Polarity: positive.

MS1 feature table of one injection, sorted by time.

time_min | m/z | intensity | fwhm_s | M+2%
13.71 | 186.985 | 8.2e1 | 5 | -
13.71 | 113.017 | 4.6e1 | 5 | -
13.71 | 110.016 | 4.1e1 | 5 | -
13.71 | 538.504 | 1.1e1 | 4 | -
13.71 | 156.993 | 1.0e1 | 4 | -
13.71 | 124.963 | 7.1e0 | 5 | -
13.72 | 125.974 | 1.2e1 | 4 | -
13.72 | 101.008 | 1.0e1 | 12 | -
13.72 | 522.481 | 1.0e1 | 3 | -
13.72 | 113.515 | 8.1e0 | 4 | -
13.73 | 108.029 | 1.3e1 | 4 | -
13.73 | 439.407 | 6.1e0 | 3 | -
13.75 | 154.978 | 5.3e1 | 7 | -
13.75 | 313.920 | 2.0e1 | 8 | -
13.75 | 604.554 | 8.1e0 | 4 | -
13.77 | 510.500 | 1.1e1 | 7 | -
13.77 | 256.923 | 1.0e1 | 4 | -
13.77 | 111.520 | 8.6e1 | 4 | -
13.77 | 186.976 | 6.7e1 | 5 | -
13.77 | 113.014 | 3.9e1 | 8 | -
13.77 | 102.089 | 6.1e0 | 5 | -
13.78 | 112.522 | 5.5e1 | 9 | -
13.78 | 158.966 | 4.3e1 | 9 | -
13.81 | 145.954 | 3.5e1 | 3 | -
13.82 | 137.968 | 1.4e1 | 4 | -
13.82 | 839.595 | 1.3e1 | 3 | -
13.83 | 100.010 | 1.8e1 | 7 | -
13.83 | 172.976 | 1.2e1 | 5 | -
13.83 | 562.499 | 1.2e1 | 5 | -
13.84 | 470.465 | 9.1e0 | 5 | -
13.84 | 474.380 | 7.1e0 | 5 | -
13.86 | 197.007 | 8.6e0 | 2 | -
13.87 | 101.512 | 1.2e1 | 6 | -
13.87 | 126.961 | 4.1e0 | 3 | -
13.88 | 142.992 | 2.0e1 | 6 | -
13.88 | 646.615 | 1.3e1 | 5 | -
13.88 | 512.496 | 1.1e1 | 6 | -
13.88 | 155.960 | 6.1e0 | 4 | -
13.88 | 566.581 | 1.3e1 | 5 | -
13.88 | 108.021 | 1.2e1 | 8 | -
13.88 | 119.012 | 6.1e0 | 4 | -
13.90 | 110.526 | 1.2e1 | 5 | -
13.90 | 526.515 | 1.1e1 | 3 | -
13.90 | 178.988 | 1.0e1 | 4 | -
13.90 | 160.975 | 5.1e0 | 5 | -
13.91 | 101.073 | 4.3e1 | 8 | -
13.91 | 145.963 | 3.5e1 | 5 | -
13.94 | 139.991 | 7.0e1 | 14 | -
13.94 | 101.014 | 9.6e0 | 4 | -
13.95 | 224.995 | 3.2e1 | 7 | -
13.96 | 186.984 | 8.0e1 | 6 | -
13.97 | 114.017 | 1.4e1 | 12 | -
13.97 | 581.538 | 1.0e1 | 6 | -
13.98 | 112.518 | 5.9e1 | 5 | -
13.98 | 110.020 | 5.5e1 | 5 | -
13.98 | 614.530 | 1.0e1 | 4 | -
13.99 | 504.433 | 9.1e0 | 3 | -
13.99 | 124.960 | 7.1e0 | 4 | -
14.01 | 137.978 | 1.2e1 | 4 | -
14.03 | 467.453 | 1.0e1 | 3 | -
14.05 | 108.021 | 1.6e1 | 3 | -
14.05 | 490.446 | 1.6e1 | 4 | -
14.06 | 125.963 | 1.2e1 | 3 | -
14.06 | 597.611 | 9.4e0 | 4 | -
14.07 | 165.989 | 2.8e1 | 3 | -
14.10 | 139.991 | 6.1e1 | 6 | -
14.10 | 113.018 | 5.0e1 | 10 | -
14.10 | 256.917 | 1.3e1 | 3 | -
14.11 | 111.523 | 8.3e1 | 22 | -
14.12 | 195.988 | 2.7e1 | 6 | -
14.12 | 101.511 | 1.2e1 | 4 | -
14.14 | 540.531 | 2.0e1 | 2 | -
14.14 | 147.003 | 7.4e0 | 4 | -
14.15 | 139.987 | 5.7e1 | 4 | -
14.15 | 582.600 | 1.8e1 | 7 | -
14.15 | 646.600 | 1.6e1 | 2 | -
14.15 | 424.369 | 1.2e1 | 4 | -
14.16 | 114.010 | 1.0e1 | 5 | -
14.17 | 100.010 | 1.7e1 | 7 | -
14.17 | 634.664 | 1.3e1 | 8 | -
14.19 | 110.021 | 5.0e1 | 13 | -
14.19 | 113.019 | 4.3e1 | 3 | -
14.20 | 454.441 | 2.0e1 | 4 | -
14.20 | 602.620 | 1.5e1 | 4 | -
14.20 | 624.664 | 1.2e1 | 5 | -
14.21 | 195.996 | 2.5e1 | 3 | -
14.21 | 100.511 | 6.4e1 | 17 | -
14.21 | 158.968 | 3.3e1 | 5 | -
14.21 | 144.986 | 2.5e1 | 11 | -
14.22 | 145.963 | 2.7e1 | 4 | -
14.24 | 538.549 | 2.3e1 | 5 | -
14.24 | 591.558 | 1.0e1 | 4 | -
14.24 | 783.558 | 1.0e1 | 5 | -
14.24 | 586.507 | 9.9e0 | 5 | -
14.25 | 111.525 | 7.3e1 | 4 | -
14.25 | 575.383 | 1.9e1 | 3 | -
14.25 | 580.568 | 1.6e1 | 5 | -
14.26 | 384.202 | 7.9e1 | 8 | -
14.26 | 634.434 | 3.5e1 | 3 | -
14.26 | 154.984 | 3.4e1 | 4 | -
14.26 | 241.886 | 3.0e1 | 5 | -
14.26 | 165.984 | 1.8e1 | 6 | -
14.26 | 623.620 | 8.1e0 | 6 | -
14.27 | 101.071 | 4.9e1 | 13 | -
14.27 | 113.022 | 4.4e1 | 5 | -
14.27 | 672.435 | 2.5e1 | 6 | -
14.28 | 633.419 | 7.7e1 | 9 | -
14.28 | 599.415 | 4.8e1 | 5 | -
14.28 | 564.538 | 3.0e1 | 4 | -
14.29 | 622.608 | 2.5e1 | 3 | -
14.30 | 492.466 | 3.6e1 | 5 | -
14.30 | 735.469 | 2.7e1 | 4 | -
14.30 | 355.290 | 2.7e1 | 4 | -
14.30 | 142.993 | 2.3e1 | 5 | -
14.30 | 483.476 | 1.2e1 | 4 | -
14.32 | 145.956 | 3.2e1 | 9 | -
14.32 | 112.523 | 4.3e1 | 6 | -
14.33 | 553.512 | 7.1e0 | 4 | -
14.34 | 139.995 | 6.6e1 | 4 | -
14.34 | 560.502 | 1.7e1 | 3 | -
14.35 | 618.595 | 2.7e1 | 3 | -
14.35 | 100.018 | 1.8e1 | 5 | -
14.36 | 111.521 | 8.0e1 | 10 | -
14.36 | 628.603 | 1.6e1 | 5 | -
14.36 | 523.486 | 1.2e1 | 3 | -
14.37 | 620.598 | 3.2e1 | 5 | -
14.37 | 484.503 | 2.3e1 | 4 | -
14.37 | 444.317 | 1.0e1 | 3 | -
14.37 | 689.711 | 9.1e0 | 5 | -
14.38 | 143.966 | 7.6e1 | 8 | -
14.38 | 498.506 | 1.9e1 | 3 | -
14.39 | 115.973 | 1.4e1 | 4 | -
14.40 | 100.509 | 6.4e1 | 11 | -
14.40 | 113.018 | 4.7e1 | 7 | -
14.41 | 674.629 | 1.4e1 | 4 | -
14.41 | 140.957 | 1.1e1 | 5 | -
14.41 | 137.962 | 8.9e0 | 5 | -
14.42 | 144.980 | 2.0e1 | 4 | -
14.42 | 172.983 | 1.1e1 | 9 | -
14.43 | 186.983 | 7.9e1 | 3 | -
14.43 | 542.483 | 1.6e1 | 3 | -
14.43 | 114.015 | 9.1e0 | 4 | -
14.44 | 564.548 | 3.0e1 | 4 | -
14.44 | 113.965 | 1.0e1 | 4 | -
14.46 | 101.014 | 1.4e1 | 3 | -
14.46 | 102.093 | 8.0e0 | 6 | -
14.47 | 112.520 | 5.2e1 | 6 | -
14.47 | 100.014 | 1.7e1 | 5 | -
14.47 | 670.639 | 9.1e0 | 4 | -
14.48 | 141.967 | 6.9e1 | 3 | -
14.48 | 139.992 | 5.8e1 | 12 | -
14.48 | 521.472 | 1.5e1 | 3 | -
14.48 | 605.612 | 1.4e1 | 5 | -
14.48 | 428.421 | 6.1e0 | 6 | -
14.49 | 111.522 | 8.6e1 | 4 | -
14.49 | 110.016 | 3.4e1 | 5 | -
14.49 | 482.453 | 2.8e1 | 4 | -
14.49 | 605.572 | 2.1e1 | 4 | -
14.49 | 527.523 | 1.0e1 | 5 | -
14.50 | 241.897 | 2.5e1 | 3 | -
14.51 | 502.451 | 1.8e1 | 4 | -
14.52 | 355.280 | 2.7e1 | 5 | -
14.53 | 550.515 | 3.1e1 | 5 | -
14.54 | 566.560 | 3.6e1 | 3 | -
14.54 | 584.551 | 1.3e1 | 3 | -
14.54 | 506.472 | 4.7e1 | 4 | -
14.54 | 583.615 | 1.6e1 | 4 | -
14.55 | 642.586 | 1.8e1 | 7 | -
14.56 | 546.478 | 3.0e1 | 7 | -
14.56 | 549.531 | 2.5e1 | 8 | -
14.57 | 139.995 | 6.0e1 | 4 | -
14.57 | 538.516 | 3.2e1 | 5 | -
14.57 | 502.411 | 9.4e0 | 5 | -
14.58 | 143.965 | 7.6e1 | 9 | -
14.58 | 542.523 | 2.0e1 | 7 | -
14.58 | 623.587 | 1.5e1 | 5 | -
14.59 | 142.990 | 2.5e1 | 9 | -
14.59 | 490.433 | 2.1e1 | 6 | -
14.59 | 544.476 | 2.1e1 | 6 | -
14.59 | 558.509 | 2.1e1 | 4 | -
14.59 | 313.911 | 2.0e1 | 4 | -
14.59 | 113.963 | 1.0e1 | 5 | -
14.59 | 628.649 | 9.1e0 | 4 | -
14.60 | 141.001 | 5.0e1 | 8 | -
14.61 | 112.519 | 5.2e1 | 4 | -
14.61 | 536.520 | 4.8e1 | 5 | -
14.61 | 532.498 | 4.4e1 | 4 | -
14.61 | 652.669 | 2.5e1 | 3 | -
14.61 | 146.990 | 1.1e1 | 4 | -
14.62 | 101.073 | 5.5e1 | 19 | -
14.62 | 243.888 | 4.1e1 | 3 | -
14.62 | 595.579 | 2.5e1 | 5 | -
14.64 | 671.664 | 1.2e1 | 4 | -
14.66 | 532.469 | 3.7e1 | 4 | -
14.66 | 542.435 | 1.6e1 | 4 | -
14.67 | 554.569 | 4.7e1 | 3 | -
14.67 | 112.517 | 4.6e1 | 4 | -
14.67 | 616.573 | 3.5e1 | 4 | -
14.67 | 101.510 | 1.4e1 | 10 | -
14.67 | 514.401 | 1.2e1 | 6 | -
14.67 | 102.031 | 8.1e0 | 4 | -
14.68 | 111.524 | 7.3e1 | 3 | -
14.68 | 101.076 | 5.7e1 | 7 | -
14.69 | 650.683 | 2.9e1 | 5 | -
14.70 | 662.663 | 2.6e1 | 4 | -
14.70 | 384.234 | 9.7e0 | 4 | -
14.70 | 553.512 | 1.8e1 | 4 | -
14.71 | 111.521 | 6.8e1 | 3 | -
14.71 | 590.583 | 4.3e1 | 5 | -
14.71 | 467.421 | 1.2e1 | 4 | -
14.71 | 285.909 | 8.3e0 | 4 | -
14.72 | 602.563 | 4.1e1 | 4 | -
14.72 | 141.987 | 3.3e1 | 8 | -
14.72 | 559.520 | 2.3e1 | 4 | -
14.72 | 597.603 | 2.1e1 | 4 | -
14.73 | 566.569 | 5.4e1 | 6 | -
14.74 | 183.969 | 1.6e1 | 3 | -
14.75 | 662.641 | 2.7e1 | 5 | -
14.76 | 603.579 | 2.3e1 | 5 | -
14.76 | 639.665 | 1.4e1 | 5 | -
14.76 | 522.505 | 6.2e1 | 3 | -
14.76 | 480.464 | 5.5e1 | 6 | -
14.76 | 284.913 | 4.1e1 | 4 | -
14.76 | 470.465 | 2.6e1 | 3 | -
14.77 | 139.994 | 5.9e1 | 6 | -
14.77 | 498.483 | 3.8e1 | 6 | -
14.77 | 144.989 | 3.2e1 | 5 | -
14.77 | 523.463 | 2.0e1 | 3 | -
14.77 | 671.631 | 1.1e1 | 6 | -
14.78 | 731.436 | 9.8e1 | 8 | -
14.78 | 482.470 | 5.7e1 | 4 | -
14.79 | 112.517 | 4.9e1 | 6 | -
14.79 | 646.594 | 2.6e1 | 4 | -
14.80 | 666.667 | 1.8e1 | 4 | -
14.81 | 139.989 | 6.3e1 | 5 | -
14.81 | 594.613 | 5.6e1 | 2 | -
14.81 | 101.070 | 5.0e1 | 9 | -
14.81 | 521.495 | 2.9e1 | 6 | -
14.81 | 577.522 | 2.1e1 | 5 | -
14.81 | 527.524 | 1.9e1 | 3 | -
14.81 | 509.466 | 1.7e1 | 4 | -
14.81 | 476.456 | 1.6e1 | 4 | -
14.82 | 186.981 | 9.9e1 | 7 | -
14.82 | 691.468 | 2.5e1 | 5 | -
14.82 | 783.579 | 2.0e1 | 4 | -
14.83 | 552.557 | 6.6e1 | 5 | -
14.83 | 640.687 | 1.7e1 | 3 | -
14.84 | 140.998 | 6.5e1 | 9 | -
14.84 | 524.515 | 5.8e1 | 4 | -
14.84 | 586.528 | 2.3e1 | 4 | -
14.84 | 476.398 | 1.5e1 | 7 | -
14.84 | 703.666 | 1.1e1 | 6 | -
14.85 | 516.434 | 1.9e1 | 3 | -
14.86 | 606.606 | 6.0e1 | 5 | -
14.87 | 564.551 | 7.2e1 | 5 | -
14.87 | 566.566 | 6.4e1 | 6 | -
14.87 | 540.539 | 5.6e1 | 4 | -
14.87 | 618.609 | 4.9e1 | 5 | -
14.87 | 561.524 | 2.6e1 | 4 | -
14.88 | 579.569 | 3.7e1 | 10 | -
14.88 | 664.669 | 3.1e1 | 6 | -
14.89 | 536.523 | 9.0e1 | 9 | -
14.89 | 633.597 | 1.9e1 | 4 | -
14.90 | 520.482 | 7.3e1 | 3 | -
14.90 | 492.465 | 6.6e1 | 9 | -
14.90 | 590.567 | 5.6e1 | 6 | -
14.90 | 145.959 | 3.9e1 | 6 | -
14.90 | 676.664 | 3.7e1 | 5 | -
14.90 | 583.584 | 2.7e1 | 4 | -
14.90 | 597.585 | 1.8e1 | 4 | -
14.91 | 578.574 | 8.3e1 | 3 | -
14.91 | 524.527 | 7.1e1 | 9 | -
14.91 | 537.511 | 4.5e1 | 3 | -
14.91 | 535.525 | 4.2e1 | 4 | -
14.91 | 556.486 | 3.1e1 | 4 | -
14.92 | 498.484 | 4.2e1 | 6 | -
14.92 | 146.983 | 1.9e1 | 4 | -
14.92 | 571.622 | 1.1e1 | 4 | -
14.94 | 113.017 | 7.3e1 | 4 | -
14.94 | 114.023 | 2.2e1 | 5 | -
14.94 | 612.690 | 2.0e1 | 5 | -
14.95 | 521.504 | 3.2e1 | 5 | -
14.95 | 158.964 | 2.9e1 | 4 | -
14.96 | 508.488 | 8.4e1 | 8 | -
14.96 | 566.569 | 7.6e1 | 2 | -
14.96 | 620.610 | 6.3e1 | 7 | -
14.97 | 676.648 | 3.4e1 | 4 | -
14.97 | 284.942 | 3.3e1 | 4 | -
14.98 | 506.480 | 6.7e1 | 8 | -
14.98 | 113.966 | 1.7e1 | 5 | -
14.98 | 552.544 | 8.2e1 | 4 | -
14.98 | 632.626 | 6.5e1 | 5 | -
14.98 | 588.567 | 5.1e1 | 4 | -
14.98 | 114.018 | 2.7e1 | 3 | -
14.98 | 153.969 | 1.6e1 | 4 | -
14.99 | 560.525 | 8.2e1 | 3 | -
14.99 | 144.983 | 4.9e1 | 3 | -
14.99 | 660.630 | 4.2e1 | 4 | -
14.99 | 658.633 | 3.2e1 | 3 | -
14.99 | 640.644 | 2.7e1 | 4 | -
14.99 | 573.524 | 2.3e1 | 5 | -
14.99 | 519.500 | 2.1e1 | 5 | -
15.00 | 484.493 | 4.6e1 | 3 | -
15.01 | 550.524 | 8.2e1 | 4 | -
15.01 | 582.572 | 6.2e1 | 4 | -
15.03 | 110.023 | 6.8e1 | 5 | -
15.03 | 609.618 | 3.5e1 | 4 | -
15.03 | 502.446 | 3.1e1 | 3 | -
15.03 | 524.516 | 9.3e1 | 8 | -
15.03 | 580.579 | 8.1e1 | 6 | -
15.03 | 540.543 | 7.7e1 | 3 | -
15.03 | 532.491 | 6.8e1 | 4 | -
15.04 | 594.589 | 7.4e1 | 5 | -
15.04 | 553.541 | 5.1e1 | 4 | -
15.04 | 101.011 | 2.7e1 | 9 | -
15.05 | 638.640 | 5.0e1 | 11 | -
15.05 | 187.983 | 1.6e1 | 10 | -
15.06 | 508.499 | 9.7e1 | 5 | -
15.06 | 494.474 | 8.5e1 | 5 | -
15.07 | 457.332 | 1.5e1 | 6 | -
15.08 | 620.629 | 7.6e1 | 5 | -
15.08 | 525.525 | 4.8e1 | 4 | -
15.08 | 313.913 | 4.1e1 | 5 | -
15.08 | 565.527 | 3.4e1 | 4 | -
15.09 | 540.555 | 8.9e1 | 9 | -
15.09 | 537.525 | 5.2e1 | 8 | -
15.09 | 757.557 | 3.7e1 | 3 | -
15.09 | 647.630 | 2.8e1 | 4 | -
15.09 | 673.689 | 2.0e1 | 3 | -
15.09 | 113.962 | 1.8e1 | 5 | -
15.09 | 508.488 | 9.5e1 | 5 | -
15.10 | 520.494 | 8.6e1 | 8 | -
15.10 | 145.963 | 6.8e1 | 3 | -
15.10 | 114.023 | 3.2e1 | 3 | -
15.11 | 532.474 | 4.9e1 | 4 | -
15.11 | 111.279 | 2.2e1 | 8 | -
15.12 | 506.468 | 7.6e1 | 4 | -
15.12 | 154.975 | 3.4e1 | 3 | -
15.13 | 756.551 | 7.4e1 | 6 | -
15.13 | 675.635 | 2.7e1 | 5 | -
15.13 | 647.442 | 1.4e1 | 6 | -
15.14 | 521.488 | 4.5e1 | 11 | -
15.14 | 142.996 | 4.4e1 | 6 | -
15.14 | 595.580 | 3.6e1 | 6 | -
15.14 | 620.682 | 3.6e1 | 4 | -
15.15 | 564.532 | 8.1e1 | 6 | -
15.15 | 284.913 | 4.5e1 | 6 | -
15.15 | 603.558 | 4.3e1 | 3 | -
15.17 | 590.571 | 8.8e1 | 3 | -
15.17 | 494.488 | 6.6e1 | 6 | -
15.17 | 593.581 | 5.1e1 | 11 | -
15.18 | 101.071 | 8.4e1 | 8 | -
15.18 | 482.470 | 6.7e1 | 6 | -
15.18 | 101.510 | 3.9e1 | 29 | -
15.18 | 575.516 | 3.1e1 | 5 | -
15.18 | 603.436 | 2.0e1 | 4 | -
15.18 | 712.723 | 1.9e1 | 6 | -
15.19 | 140.997 | 8.9e1 | 15 | -
15.19 | 659.588 | 1.7e1 | 5 | -
15.20 | 624.641 | 8.2e1 | 6 | -
15.20 | 646.622 | 6.4e1 | 5 | -
15.20 | 625.663 | 3.8e1 | 4 | -
15.20 | 507.461 | 2.4e1 | 3 | -
15.21 | 606.595 | 8.9e1 | 8 | -
15.21 | 642.648 | 3.1e1 | 4 | -
15.22 | 600.580 | 5.7e1 | 3 | -
15.24 | 520.487 | 8.9e1 | 6 | -
15.24 | 110.520 | 1.5e1 | 5 | -
15.25 | 563.542 | 6.3e1 | 6 | -
15.25 | 541.540 | 4.1e1 | 4 | -
15.25 | 183.961 | 3.3e1 | 5 | -
15.25 | 591.578 | 6.3e1 | 3 | -
15.26 | 158.970 | 3.6e1 | 5 | -
15.26 | 654.629 | 3.0e1 | 4 | -
15.27 | 146.987 | 4.2e1 | 4 | -
15.27 | 495.481 | 4.1e1 | 6 | -
15.27 | 114.018 | 3.7e1 | 8 | -
15.27 | 611.648 | 3.7e1 | 3 | -
15.27 | 758.545 | 2.1e1 | 4 | -
15.28 | 636.645 | 9.7e1 | 9 | -
15.28 | 756.545 | 8.9e1 | 5 | -
15.29 | 644.612 | 6.5e1 | 11 | -
15.29 | 113.517 | 1.8e1 | 4 | -
15.29 | 655.600 | 1.5e1 | 3 | -
15.30 | 520.496 | 9.7e1 | 5 | -
15.30 | 512.516 | 8.9e1 | 5 | -
15.30 | 470.458 | 4.7e1 | 6 | -
15.30 | 643.630 | 2.3e1 | 4 | -
15.30 | 721.701 | 1.5e1 | 4 | -
15.31 | 634.629 | 1.0e2 | 5 | -
15.31 | 602.574 | 8.2e1 | 5 | -
15.31 | 646.645 | 6.9e1 | 3 | -
15.31 | 504.462 | 3.7e1 | 5 | -
15.32 | 640.626 | 3.9e1 | 6 | -
15.33 | 560.524 | 1.0e2 | 6 | -
15.33 | 568.585 | 9.6e1 | 5 | -
15.33 | 686.642 | 5.6e1 | 7 | -
15.33 | 652.640 | 4.6e1 | 4 | -
15.33 | 466.442 | 4.0e1 | 6 | -
15.33 | 637.642 | 4.0e1 | 4 | -
